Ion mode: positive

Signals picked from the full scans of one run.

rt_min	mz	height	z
0.92	300.006	2.6e3	-
0.93	249.155	4.1e3	-
0.94	327.061	3.1e3	-
0.95	236.995	3.6e3	-
0.95	145.001	2.8e3	-
0.95	137.971	2.6e3	-
0.96	236.073	1.9e4	-
0.96	255.010	3.1e3	-
0.96	118.123	5.7e3	-
0.96	358.532	4.8e3	-
0.96	232.930	4.6e3	-
0.96	220.023	4.4e3	-
0.96	129.979	3.5e3	-
0.97	233.115	4.2e3	-
0.97	272.936	3.2e3	-
0.97	176.038	1.9e4	1
0.97	218.151	6.9e3	-
0.97	257.979	4.8e3	-
1.00	268.020	3.8e3	-
1.00	432.238	3.5e3	-
1.00	678.103	3.3e3	-
1.00	286.030	2.8e3	-
1.00	217.056	2.6e3	-
1.00	86.098	2.1e4	1
1.00	234.065	7.2e3	-
1.00	347.150	6.9e3	-
1.00	300.007	5.9e3	-
1.00	200.077	5.0e3	-
1.00	399.110	3.9e3	-
1.00	470.180	3.7e3	-
1.00	229.087	3.0e3	-
1.00	292.083	2.8e3	-
1.00	360.181	2.7e3	-
1.01	301.144	6.2e3	-
1.01	319.153	5.9e3	-
1.01	275.090	5.1e3	-
1.01	238.036	2.8e3	-
1.01	232.029	3.3e3	-
1.02	198.940	1.6e4	-
1.02	77.039	1.3e4	-
1.02	318.879	1.1e4	-
1.02	231.909	7.9e3	-
1.02	259.993	7.7e3	-
1.02	91.053	7.5e3	-
1.02	280.094	5.9e3	-
1.02	350.828	4.8e3	-
1.02	199.188	3.8e3	-
1.03	170.066	7.5e3	2
1.03	136.062	5.3e3	-
1.03	542.066	2.9e3	-
1.03	385.129	1.7e4	1
1.03	327.057	8.9e3	2
1.03	651.105	8.3e3	1
1.03	635.135	4.1e3	1
1.04	318.069	7.7e3	2
1.04	355.075	6.6e3	-
1.04	353.016	3.9e3	2
1.04	275.566	3.8e3	-
1.04	334.044	3.2e3	-
1.04	193.069	2.9e3	2
1.04	145.005	2.8e3	-
1.04	337.041	6.7e3	-
1.04	298.571	5.4e3	2
1.04	538.127	4.0e3	1
1.04	217.707	3.5e3	-
1.04	412.990	3.1e3	2
1.04	248.149	2.7e3	-
1.05	484.116	1.8e4	1
1.05	130.050	6.1e3	-
1.05	319.066	3.6e3	2
1.05	241.156	3.4e3	-
1.06	357.076	3.3e3	-
1.07	145.000	2.7e3	-
1.09	274.965	2.8e3	-
1.11	189.008	3.5e3	-
1.11	239.966	2.9e3	-
1.13	129.981	3.5e3	-
1.13	158.961	7.1e3	-
1.14	220.023	5.1e3	-
1.14	185.115	5.1e3	-
1.14	182.985	4.2e3	-
1.15	232.927	5.8e3	-
1.15	274.968	3.0e3	-
1.16	185.023	5.9e3	-
1.16	232.930	5.6e3	-
1.16	220.026	5.1e3	-
1.16	216.086	2.8e3	-
1.17	357.080	2.9e3	-
1.18	145.004	3.1e3	-
1.18	261.898	2.6e3	-
1.18	266.882	2.6e3	-
1.18	130.016	3.3e3	-
1.18	173.930	2.8e3	-
1.19	220.169	2.9e3	-
1.20	220.023	5.1e3	-
1.20	139.988	5.1e3	-
1.20	241.156	2.7e3	-
1.20	274.965	3.0e3	-
1.21	156.041	6.7e3	-
1.21	154.991	6.4e3	-
1.21	145.001	3.7e3	-
1.24	218.977	4.8e3	-
1.24	101.951	3.3e3	-
1.24	137.970	3.1e3	-
1.24	126.991	4.0e3	-
1.25	301.075	2.7e3	-
1.25	325.919	3.2e3	-
1.25	257.069	2.8e3	2
1.27	255.010	3.8e3	-
1.28	236.999	3.9e3	-
1.28	223.032	3.2e3	-
1.28	205.022	3.1e3	2
1.29	112.978	4.9e3	-
1.29	112.007	4.7e3	-
1.29	129.981	3.8e3	-
1.31	218.148	1.5e4	1
1.31	279.092	5.5e3	-
1.31	145.003	3.6e3	-
1.32	220.023	5.5e3	-
1.33	239.966	3.8e3	1
1.33	173.929	2.7e3	-
1.34	257.979	7.0e3	-
1.34	232.927	6.1e3	-
1.34	111.011	4.5e3	-
1.34	255.010	3.9e3	-
1.35	231.907	5.4e3	-
1.35	220.166	3.1e3	-
1.35	241.979	3.2e3	-
1.35	325.915	3.1e3	-
1.37	261.898	2.7e3	-
1.37	132.902	2.6e3	-
1.38	272.936	5.1e3	-
1.38	146.976	3.1e3	-
1.39	257.979	6.4e3	-
1.39	232.930	5.6e3	-
1.39	274.968	3.2e3	-
1.41	147.037	2.7e3	-
1.42	257.975	5.8e3	-
1.43	293.073	4.5e3	-
1.45	322.054	6.7e3	-
1.46	499.988	3.8e3	-
1.46	386.063	2.6e3	-
1.46	174.996	3.1e3	-
1.46	120.020	2.7e3	-
1.47	309.043	7.7e3	-
1.47	368.051	5.5e3	-
1.47	490.060	3.1e3	2
1.47	159.027	2.0e4	-
1.47	269.089	1.3e4	1
1.47	135.030	1.0e4	-
1.47	429.608	4.8e3	1
1.47	355.068	3.5e3	-
1.47	311.031	3.1e3	-
1.48	638.110	1.7e4	1
1.48	422.102	1.4e4	2
1.48	412.077	1.1e4	-
1.48	222.040	1.0e4	2
1.48	429.067	9.3e3	-
1.48	237.989	8.6e3	-
1.48	482.998	8.5e3	1
1.48	559.580	6.1e3	-
1.48	673.082	4.1e3	1
1.48	464.075	3.6e3	2
1.48	423.009	3.6e3	-
1.48	239.009	3.6e3	-
1.48	405.004	3.3e3	-
1.48	260.565	2.7e3	-
1.48	119.035	2.1e4	-
1.48	621.120	1.4e4	1
1.48	193.003	1.3e4	-
1.48	370.031	9.4e3	-
1.48	205.021	7.8e3	1
1.48	229.152	7.1e3	-
1.48	216.020	5.5e3	-
1.48	556.144	4.6e3	2
1.48	357.034	3.9e3	-
1.48	423.017	3.4e3	-
1.48	356.077	3.3e3	-
1.48	413.086	3.2e3	-
1.48	183.540	2.7e3	-
1.49	154.022	1.0e4	2
1.49	388.042	8.3e3	-
1.49	337.063	7.3e3	1
1.49	369.013	5.2e3	-
1.49	234.028	4.1e3	-
1.49	517.998	2.8e3	-
1.49	501.005	2.8e3	-
1.49	355.073	3.6e3	-
1.49	396.099	3.3e3	1
1.49	485.032	2.6e3	-
1.52	141.001	2.2e4	-
1.52	285.103	1.4e4	-
1.52	198.940	1.4e4	-
1.52	163.028	1.2e4	-
1.52	88.023	1.2e4	-
1.52	220.875	9.6e3	-
1.52	350.834	9.4e3	-
1.52	100.112	8.3e3	-
1.52	601.099	8.2e3	-
1.52	216.953	3.0e3	-
1.52	302.078	2.8e3	-
1.53	339.065	2.9e3	-
1.55	261.898	2.7e3	1
1.56	173.931	2.6e3	-
1.56	218.974	4.3e3	-
1.57	220.026	5.3e3	-
1.58	145.001	3.2e3	-
1.60	216.086	2.9e3	-
1.60	220.023	5.4e3	-
1.61	239.966	3.5e3	-
1.61	279.910	3.3e3	-
1.64	218.974	4.3e3	-
1.64	137.970	3.1e3	-
1.64	215.093	7.2e3	-
1.65	307.907	3.5e3	-
1.66	220.026	5.9e3	-
1.66	216.086	3.3e3	-
1.66	146.976	3.1e3	-
1.67	158.962	6.9e3	-
1.67	235.049	3.9e3	-
1.67	157.104	2.7e3	-
1.70	128.019	2.1e4	-
1.70	236.995	3.3e3	-
1.71	220.023	6.8e3	-
1.71	255.010	3.5e3	-
1.71	216.086	3.0e3	-
1.71	290.087	3.1e3	-
1.72	160.987	1.4e4	-
1.72	130.016	3.7e3	-
1.72	241.983	3.2e3	-
1.72	220.166	2.8e3	-
1.74	203.034	9.5e3	-
1.74	290.945	8.7e3	-
1.74	162.008	4.5e3	-
1.74	308.956	2.6e3	-
1.74	118.123	9.7e3	-
1.74	187.056	6.1e3	1
1.74	185.560	3.7e3	-
1.74	289.927	3.7e3	-
1.75	273.955	1.5e4	-
1.75	257.979	7.4e3	-
1.75	357.077	3.8e3	-
1.75	79.019	7.4e3	-
1.75	274.968	3.6e3	-
1.76	325.915	3.5e3	-
1.76	216.089	2.9e3	-
1.76	334.027	4.0e3	2
1.76	146.030	2.5e3	-
1.77	293.077	4.1e3	-
1.77	275.077	1.5e4	-
1.77	134.118	1.4e4	1
1.77	159.028	7.2e3	-
1.77	293.072	3.9e3	-
1.77	255.010	3.3e3	-
1.78	239.969	3.8e3	-
1.81	272.936	5.4e3	-
1.81	334.520	2.6e3	-
1.82	255.006	3.0e3	-
1.82	297.107	3.0e3	-
1.82	162.113	2.6e3	-
1.83	126.991	4.7e3	-
1.83	192.066	5.8e3	-
1.83	146.061	3.7e3	-
1.83	101.950	3.0e3	-
1.83	174.052	2.6e3	-
1.84	209.092	3.6e3	-
1.85	167.013	1.1e4	-
1.85	257.975	6.8e3	-
1.85	236.999	3.8e3	-
1.86	358.208	2.8e3	3
1.87	334.521	1.4e4	-
1.87	668.031	1.1e4	-
1.87	383.010	6.3e3	2
1.87	263.354	4.5e3	-
1.87	652.061	4.4e3	-
1.87	374.010	3.6e3	-
1.87	542.067	2.0e4	1
1.87	327.060	1.8e4	2
1.87	653.112	1.2e4	-
1.87	338.049	7.5e3	-
1.87	388.010	7.3e3	-
1.87	278.071	7.0e3	-
1.87	397.014	5.2e3	2
1.87	355.540	4.8e3	-
1.87	247.167	4.3e3	-
1.87	268.103	3.3e3	-
1.87	257.351	2.8e3	-
1.87	306.544	2.7e3	-
1.87	269.358	2.6e3	-
1.88	112.051	2.2e4	-
1.88	556.003	6.9e3	-
1.88	574.124	4.4e3	-
1.88	324.056	4.0e3	-
1.88	124.087	3.6e3	-
1.88	632.099	2.5e3	-
1.88	354.030	2.0e4	2
1.88	669.103	1.6e4	1
1.88	335.057	7.0e3	2
1.88	518.058	5.9e3	-
1.88	153.041	5.6e3	-
1.88	363.032	5.0e3	2
1.88	294.539	3.8e3	-
1.88	396.005	3.3e3	2
1.88	405.011	3.0e3	-
1.88	420.081	2.9e3	-
1.89	498.554	1.2e4	2
1.89	464.081	9.8e3	1
1.89	517.529	4.9e3	-
1.89	490.572	3.5e3	2
1.89	332.705	2.6e3	-
1.89	487.575	5.3e3	2
1.89	506.547	4.0e3	1
1.89	707.050	2.6e3	-
1.90	263.068	8.0e3	-
1.90	254.161	5.9e3	-
1.90	468.069	5.5e3	2
1.90	506.016	2.9e3	-
1.90	267.029	9.8e3	-
1.90	654.095	8.7e3	1
1.90	188.068	8.1e3	-
1.90	333.991	7.9e3	-
1.90	263.071	7.9e3	-
1.90	487.040	6.6e3	-
1.90	210.052	4.5e3	-
1.90	251.045	4.3e3	-
1.90	346.526	4.0e3	-
1.90	352.002	3.3e3	-
1.91	149.060	2.1e4	1
1.91	120.338	2.0e4	-
1.91	102.046	1.2e4	-
1.91	91.054	1.2e4	1
1.91	369.111	1.1e4	1
1.91	310.175	1.1e4	1
1.91	119.073	9.6e3	-
1.91	93.070	6.8e3	-
1.91	302.002	6.7e3	-
1.91	204.033	6.6e3	-
1.91	77.038	6.3e3	-
1.91	117.057	3.5e3	-
1.91	358.037	3.4e3	-
1.91	272.021	3.2e3	-
1.91	453.066	3.1e3	-
1.91	572.138	2.6e3	-
1.91	339.066	7.0e3	2
1.91	458.569	4.0e3	-
1.91	447.595	3.7e3	-
1.91	499.580	2.7e3	-
1.92	550.115	1.4e4	1
1.92	491.583	6.4e3	2
1.92	589.138	1.9e4	1
1.92	314.046	9.5e3	2
1.92	476.038	7.2e3	-
1.92	438.089	4.4e3	-
1.92	592.610	3.7e3	-
1.92	611.584	3.3e3	-
1.92	348.068	3.0e3	-
1.93	306.052	2.0e4	2
1.93	573.142	1.6e4	1
1.93	462.101	1.5e4	1
1.93	315.056	6.6e3	-
1.93	438.602	4.3e3	3
1.93	447.059	4.0e3	-
1.93	323.052	3.2e3	-
1.93	617.207	1.3e4	1
1.93	329.208	4.8e3	-
1.93	330.059	3.8e3	-
1.93	329.456	3.7e3	-
1.93	593.104	3.1e3	-
1.93	241.979	2.7e3	-
1.94	440.091	8.8e3	2
1.94	459.064	5.9e3	-
1.94	357.248	3.5e3	-
1.94	385.717	3.5e3	-
1.94	467.059	5.5e3	2
1.94	448.087	5.2e3	-
1.94	604.612	2.7e3	2
1.95	459.600	1.0e4	2
1.95	478.574	5.9e3	-
1.95	593.300	5.0e3	1
1.95	581.096	4.9e3	2
1.95	600.069	4.4e3	-
1.95	319.383	3.9e3	-
1.95	401.214	2.9e3	-
1.96	314.053	3.5e3	3
1.96	262.083	1.1e4	-
1.96	451.602	5.1e3	-
1.96	254.592	4.0e3	-
1.97	136.062	1.6e4	-
1.97	526.183	5.8e3	-
1.97	176.066	5.1e3	-
1.97	510.216	4.3e3	1
1.97	346.965	3.8e3	-
1.97	347.216	3.0e3	-
1.97	466.520	2.9e3	-
1.97	856.140	2.7e3	1
1.97	147.035	2.7e3	-
1.97	116.053	2.6e3	-
1.97	306.543	1.5e4	2
1.97	315.547	6.8e3	-
1.97	612.078	4.9e3	-
